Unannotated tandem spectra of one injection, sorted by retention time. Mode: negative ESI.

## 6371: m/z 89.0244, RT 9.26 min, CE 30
89.024 : 9999, 54.810 : 777

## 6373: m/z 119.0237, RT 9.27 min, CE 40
101.924 : 9999, 76.970 : 7669, 66.010 : 7270, 94.981 : 2462, 92.013 : 2194, 61.989 : 2170, 93.021 : 2050, 60.975 : 1173, 73.925 : 498

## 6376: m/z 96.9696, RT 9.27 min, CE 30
78.959 : 9999, 96.970 : 4321

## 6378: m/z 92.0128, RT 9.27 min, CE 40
66.010 : 9999, 65.015 : 7663, 92.013 : 3889

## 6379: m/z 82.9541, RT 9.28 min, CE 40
82.954 : 9999, 66.264 : 482, 66.800 : 461, 64.168 : 414

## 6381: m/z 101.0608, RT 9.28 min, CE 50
101.061 : 9999, 59.014 : 280

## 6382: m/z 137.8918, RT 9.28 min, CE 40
137.892 : 9999, 100.927 : 295, 115.988 : 164

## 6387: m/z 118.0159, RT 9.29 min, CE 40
100.926 : 9999, 118.016 : 3611, 90.010 : 1229, 66.010 : 281

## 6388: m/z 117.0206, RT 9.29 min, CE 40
99.926 : 9999, 117.021 : 932

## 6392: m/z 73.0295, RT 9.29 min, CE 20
53.129 : 9999, 57.661 : 9306

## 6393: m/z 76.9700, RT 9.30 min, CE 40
76.970 : 9999, 62.483 : 988, 50.546 : 966

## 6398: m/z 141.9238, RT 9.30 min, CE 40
141.924 : 9999, 99.926 : 4135, 59.014 : 2156, 60.017 : 1859

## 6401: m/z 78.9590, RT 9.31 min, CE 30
78.959 : 9999, 53.711 : 1527

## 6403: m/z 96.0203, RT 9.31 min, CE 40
96.020 : 9999, 77.970 : 437

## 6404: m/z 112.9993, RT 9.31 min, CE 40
68.996 : 9999, 112.999 : 3242

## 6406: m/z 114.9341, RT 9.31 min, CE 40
114.934 : 9999, 97.931 : 2104, 99.926 : 312, 84.939 : 170, 86.954 : 128, 65.009 : 61

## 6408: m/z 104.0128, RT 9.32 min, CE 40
104.013 : 9999, 61.799 : 534, 58.416 : 464, 51.582 : 448

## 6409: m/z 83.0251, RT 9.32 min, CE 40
83.025 : 9999, 51.436 : 775

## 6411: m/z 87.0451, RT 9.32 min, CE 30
87.045 : 9999, 76.828 : 1311, 65.302 : 1308, 52.521 : 1164

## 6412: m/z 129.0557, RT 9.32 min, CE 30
129.056 : 9999, 63.092 : 2773

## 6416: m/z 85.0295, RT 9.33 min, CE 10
85.029 : 9999, 52.037 : 881

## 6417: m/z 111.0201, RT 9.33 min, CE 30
111.020 : 9999, 68.025 : 2754

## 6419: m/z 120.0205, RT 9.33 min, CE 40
93.021 : 9999, 61.988 : 5578, 66.010 : 1214

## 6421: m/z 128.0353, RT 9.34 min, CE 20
128.035 : 9999, 107.145 : 450

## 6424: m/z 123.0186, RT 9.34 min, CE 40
123.019 : 9999, 99.982 : 1028

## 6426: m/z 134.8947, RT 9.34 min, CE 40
134.895 : 9999, 99.926 : 403, 66.010 : 68

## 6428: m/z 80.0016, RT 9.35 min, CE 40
80.002 : 9999, 62.658 : 262, 66.253 : 250, 70.014 : 237, 65.340 : 232, 51.529 : 224

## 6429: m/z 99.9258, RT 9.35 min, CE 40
99.926 : 9999, 61.632 : 245, 83.743 : 231

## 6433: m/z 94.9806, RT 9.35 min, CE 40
76.970 : 9999, 94.981 : 7314, 60.922 : 296

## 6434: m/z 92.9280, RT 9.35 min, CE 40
65.015 : 9999, 66.010 : 6659, 92.928 : 6137, 64.006 : 928

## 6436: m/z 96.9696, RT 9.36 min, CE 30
78.959 : 9999, 96.970 : 6547, 78.964 : 1362

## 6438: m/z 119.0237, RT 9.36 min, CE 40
101.924 : 9999, 76.970 : 9927, 66.010 : 8332, 94.981 : 3124, 61.988 : 2728, 92.013 : 2373, 93.021 : 1346, 99.926 : 1239, 101.007 : 853, 60.975 : 805

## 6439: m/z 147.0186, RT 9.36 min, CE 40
61.988 : 9999, 66.010 : 976, 92.013 : 831, 119.024 : 749, 147.019 : 209

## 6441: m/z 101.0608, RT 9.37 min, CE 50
101.061 : 9999, 100.946 : 3503, 100.926 : 1504, 100.934 : 456

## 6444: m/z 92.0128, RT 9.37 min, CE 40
66.010 : 9999, 65.015 : 5880, 66.025 : 2119

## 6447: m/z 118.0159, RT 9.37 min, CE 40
100.926 : 9999, 118.016 : 4410, 90.010 : 1184, 66.010 : 368, 101.924 : 246

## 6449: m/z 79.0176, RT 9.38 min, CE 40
79.018 : 9999, 71.800 : 1052, 62.813 : 884

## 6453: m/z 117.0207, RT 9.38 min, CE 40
99.926 : 9999, 117.021 : 1045

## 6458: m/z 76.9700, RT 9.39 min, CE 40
76.970 : 9999, 64.143 : 713

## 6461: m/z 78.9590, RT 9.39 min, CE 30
78.959 : 9999, 52.912 : 1559

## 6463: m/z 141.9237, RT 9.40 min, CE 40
141.924 : 9999, 99.926 : 3908, 60.017 : 2092, 59.014 : 1883

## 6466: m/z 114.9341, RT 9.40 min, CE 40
114.934 : 9999, 97.931 : 2013, 99.926 : 303, 84.939 : 173, 92.005 : 65

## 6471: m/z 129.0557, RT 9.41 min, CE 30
129.056 : 9999, 90.677 : 3095, 56.045 : 2959, 93.501 : 2951

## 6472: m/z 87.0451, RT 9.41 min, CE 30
87.045 : 9999, 61.648 : 1207, 74.957 : 1206, 78.518 : 1130, 74.177 : 1081

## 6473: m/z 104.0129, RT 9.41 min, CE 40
104.013 : 9999, 88.609 : 552, 66.881 : 532, 87.610 : 484, 82.956 : 449

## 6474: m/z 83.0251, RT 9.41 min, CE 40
83.025 : 9999, 51.357 : 621

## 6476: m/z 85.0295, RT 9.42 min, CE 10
85.004 : 9999, 84.991 : 3674, 85.029 : 2590, 84.951 : 776

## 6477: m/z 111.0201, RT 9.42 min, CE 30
111.020 : 9999, 68.025 : 3103

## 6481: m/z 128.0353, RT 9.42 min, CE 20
128.035 : 9999, 87.505 : 494, 64.636 : 491, 117.901 : 486, 57.537 : 449

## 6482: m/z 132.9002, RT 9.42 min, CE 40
132.900 : 9999, 97.932 : 342

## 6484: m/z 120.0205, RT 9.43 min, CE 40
93.021 : 9999, 61.988 : 5498, 66.010 : 1271, 65.015 : 216

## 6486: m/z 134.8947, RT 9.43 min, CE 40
134.895 : 9999, 99.926 : 415, 66.010 : 74

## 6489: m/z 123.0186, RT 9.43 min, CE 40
123.019 : 9999, 51.947 : 1363

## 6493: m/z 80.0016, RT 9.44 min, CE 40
80.002 : 9999

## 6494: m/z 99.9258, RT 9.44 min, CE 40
99.926 : 9999, 64.330 : 291, 77.135 : 280, 96.185 : 220

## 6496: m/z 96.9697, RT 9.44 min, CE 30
78.959 : 9999, 96.970 : 4936

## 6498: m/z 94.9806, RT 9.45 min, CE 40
76.970 : 9999, 94.981 : 9198, 92.945 : 370

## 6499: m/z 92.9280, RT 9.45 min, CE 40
65.015 : 9999, 66.010 : 7122, 92.928 : 4939, 64.007 : 758, 63.007 : 565

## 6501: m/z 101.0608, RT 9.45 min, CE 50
101.061 : 9999, 59.014 : 443, 71.091 : 289

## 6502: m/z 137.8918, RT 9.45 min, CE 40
137.892 : 9999, 100.926 : 517, 108.022 : 274, 101.996 : 216, 110.061 : 188

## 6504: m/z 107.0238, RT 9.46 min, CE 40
107.024 : 9999, 66.010 : 5907, 84.982 : 3765

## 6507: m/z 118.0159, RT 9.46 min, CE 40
100.926 : 9999, 118.016 : 3235, 90.010 : 1176, 66.010 : 327

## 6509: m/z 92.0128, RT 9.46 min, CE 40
66.010 : 9999, 65.015 : 6311, 88.090 : 1789

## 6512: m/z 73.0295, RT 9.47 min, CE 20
62.118 : 9999

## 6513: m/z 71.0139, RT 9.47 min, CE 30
71.014 : 9999, 69.161 : 3154

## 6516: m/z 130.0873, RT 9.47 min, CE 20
130.087 : 9999, 62.729 : 323, 104.759 : 322, 121.500 : 317

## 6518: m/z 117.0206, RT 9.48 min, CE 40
99.926 : 9999, 117.021 : 762

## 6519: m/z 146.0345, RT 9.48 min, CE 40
66.010 : 9999, 146.036 : 9198, 61.988 : 3728, 119.024 : 3198, 118.016 : 2264, 92.013 : 1575, 117.022 : 672, 128.882 : 633

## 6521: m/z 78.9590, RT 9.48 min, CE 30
78.959 : 9999, 62.376 : 1900, 55.573 : 1671, 57.146 : 1605, 71.316 : 1505

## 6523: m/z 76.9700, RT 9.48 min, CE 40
76.970 : 9999, 60.976 : 936, 69.218 : 843

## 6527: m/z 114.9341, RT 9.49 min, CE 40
114.934 : 9999, 97.931 : 2019, 99.926 : 352, 84.939 : 162, 66.069 : 73

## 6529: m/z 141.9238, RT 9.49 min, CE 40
141.924 : 9999, 99.926 : 3899, 59.014 : 2199, 60.017 : 2004

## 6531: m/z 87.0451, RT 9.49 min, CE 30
87.045 : 9999, 54.747 : 1376, 62.672 : 1222

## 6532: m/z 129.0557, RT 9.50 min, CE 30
129.056 : 9999, 97.697 : 3206

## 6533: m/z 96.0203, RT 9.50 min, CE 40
96.020 : 9999, 69.009 : 322, 88.691 : 218, 66.832 : 212

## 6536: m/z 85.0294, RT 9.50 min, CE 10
85.004 : 9999, 84.991 : 3383, 85.030 : 2466, 84.951 : 499

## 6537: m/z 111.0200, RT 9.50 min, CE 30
111.020 : 9999, 55.563 : 2573, 50.874 : 2423, 75.139 : 2379

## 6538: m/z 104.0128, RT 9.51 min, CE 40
104.013 : 9999, 95.652 : 3718

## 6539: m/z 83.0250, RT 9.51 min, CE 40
80.490 : 9999

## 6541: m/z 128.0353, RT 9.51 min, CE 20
86.100 : 9999

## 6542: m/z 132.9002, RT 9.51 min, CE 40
106.028 : 9999

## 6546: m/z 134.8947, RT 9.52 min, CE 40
66.010 : 9999, 93.021 : 2778, 108.032 : 2639

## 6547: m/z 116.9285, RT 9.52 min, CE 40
90.010 : 9999, 66.010 : 2678, 107.180 : 844, 66.247 : 737, 89.650 : 715, 56.938 : 712, 77.391 : 704, 62.468 : 683

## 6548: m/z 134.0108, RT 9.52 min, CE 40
134.011 : 9999, 66.010 : 6938, 107.024 : 3857, 93.021 : 822

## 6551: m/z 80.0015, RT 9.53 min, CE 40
80.002 : 9999, 71.636 : 1459

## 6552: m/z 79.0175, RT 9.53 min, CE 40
79.018 : 9999, 54.565 : 834, 51.897 : 727, 51.068 : 674

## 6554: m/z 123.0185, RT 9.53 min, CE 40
123.019 : 9999, 55.986 : 1033, 75.669 : 838

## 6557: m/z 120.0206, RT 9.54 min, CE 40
93.021 : 9999, 66.010 : 1432

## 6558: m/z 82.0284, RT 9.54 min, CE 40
82.029 : 9999, 82.018 : 2369

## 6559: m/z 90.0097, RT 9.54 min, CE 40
90.010 : 9999, 53.371 : 1371, 85.107 : 1222

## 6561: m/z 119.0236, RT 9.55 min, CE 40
66.010 : 9999, 92.013 : 3488, 93.022 : 2398

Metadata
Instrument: Thermo Orbitrap Exploris 120
Run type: pooled QC
Sample: chromatography: HILIC; Atlantis Premier BEH Z-HILIC Column (2.1 × 100 mm, 1.7 μm); material: Colon
Study: Metabolic Flux Analysis of Glycolysis and the Pentose Phosphate Pathway Using U-¹³C-Glucose Stable Isotope Tracing in WT type and TIGAR-knockout HIEC-6 cells
